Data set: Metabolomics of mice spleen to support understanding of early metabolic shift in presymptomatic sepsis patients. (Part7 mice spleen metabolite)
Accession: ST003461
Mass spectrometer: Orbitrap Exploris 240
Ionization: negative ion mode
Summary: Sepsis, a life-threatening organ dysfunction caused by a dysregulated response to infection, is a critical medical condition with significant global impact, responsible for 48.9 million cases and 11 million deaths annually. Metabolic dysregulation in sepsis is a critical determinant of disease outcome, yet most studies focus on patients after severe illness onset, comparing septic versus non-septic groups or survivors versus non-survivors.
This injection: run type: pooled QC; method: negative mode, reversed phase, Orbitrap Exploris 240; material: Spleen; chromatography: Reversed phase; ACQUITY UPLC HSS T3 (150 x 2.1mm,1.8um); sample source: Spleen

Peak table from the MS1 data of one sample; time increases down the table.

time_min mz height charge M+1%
6.60 379.146 9.5e4 - -
6.60 530.357 8.6e4 - -
6.60 244.169 8.6e4 - -
6.60 489.027 8.1e4 - -
6.60 401.071 7.7e4 - -
6.60 279.148 7.6e4 - -
6.60 359.140 7.5e4 - -
6.60 701.885 7.1e4 - -
6.60 725.410 7.0e4 - -
6.60 456.081 6.1e4 - -
6.60 924.430 5.9e4 - -
6.61 530.187 4.7e5 1 24
6.61 413.204 3.3e5 - -
6.61 479.190 3.0e5 1 19
6.61 366.146 1.9e5 - -
6.61 462.200 1.9e5 - -
6.61 452.171 1.8e5 - -
6.61 416.194 1.2e5 - -
6.61 272.162 1.1e5 - -
6.61 400.170 9.0e4 - -
6.61 497.223 8.1e4 - -
6.61 439.254 7.6e4 - -
6.61 570.327 7.1e4 - -
6.61 485.224 5.9e4 - -
6.63 517.196 1.3e5 1 24
6.63 475.178 1.3e5 - -
6.63 467.261 1.1e5 - -
6.63 314.209 9.4e4 - -
6.63 485.259 8.5e4 - -
6.63 360.214 7.3e4 - -
6.63 428.202 7.0e4 - -
6.63 350.185 6.7e4 - -
6.64 555.315 1.5e5 1 24
6.64 519.208 1.4e5 - -
6.64 348.193 7.5e4 - -
6.64 468.210 7.0e4 - -
6.65 259.130 4.1e5 - -
6.65 390.204 2.7e5 1 14
6.66 102.949 2.8e5 - -
6.66 292.130 2.4e5 - -
6.66 279.084 2.2e5 - -
6.66 334.123 2.0e5 - -
6.66 360.196 1.7e5 - -
6.66 440.202 1.3e5 - -
6.66 414.186 1.0e5 - -
6.66 229.119 5.8e4 - -
6.67 391.220 3.9e5 - -
6.67 428.288 2.7e5 - -
6.67 366.198 2.5e5 - -
6.67 241.119 2.5e5 - -
6.67 316.188 1.9e5 - -
6.67 598.271 1.7e5 - -
6.67 520.255 1.4e5 - -
6.67 380.230 1.4e5 - -
6.67 494.223 1.3e5 - -
6.67 396.212 1.3e5 - -
6.67 484.278 1.1e5 - -
6.67 905.460 9.2e4 - -
6.67 159.066 8.9e4 - -
6.67 454.097 8.7e4 - -
6.67 464.200 8.7e4 - -
6.67 441.236 8.5e4 - -
6.67 387.207 8.0e4 - -
6.67 547.274 7.3e4 - -
6.67 573.764 6.9e4 - -
6.68 373.188 4.8e5 1 19
6.68 954.803 2.3e5 3 160
6.68 344.183 8.5e4 - -
6.68 590.357 8.2e4 - -
6.68 211.018 6.8e4 - -
6.68 564.264 6.1e4 - -
6.69 378.065 4.1e5 1 14
6.69 357.164 2.2e5 - -
6.69 343.096 1.5e5 - -
6.69 916.460 1.5e5 3 144
6.69 883.936 1.0e5 2 103
6.69 225.008 9.5e4 - -
6.69 333.068 9.4e4 - -
6.70 330.204 4.3e5 1 15
6.70 364.188 3.3e5 1 17
6.70 409.105 2.3e5 - -
6.70 395.037 1.2e5 - -
6.70 363.100 1.1e5 - -
6.70 591.232 8.2e4 - -
6.70 478.181 7.7e4 - -
6.71 440.035 4.8e5 1 18
6.71 430.006 2.4e5 - -
6.71 444.197 1.8e5 - -
6.71 432.003 8.7e4 - -
6.71 419.977 7.2e4 - -
6.73 835.397 7.3e4 - -
6.74 405.251 3.2e5 1 23
6.74 490.181 1.3e5 - -
6.74 412.165 7.5e4 - -
6.74 580.772 6.9e4 2 50
6.74 341.935 6.4e4 - -
6.75 316.167 2.9e5 - -
6.75 121.029 1.4e5 - -
6.75 371.230 7.8e4 - -
6.75 231.871 5.7e4 - -
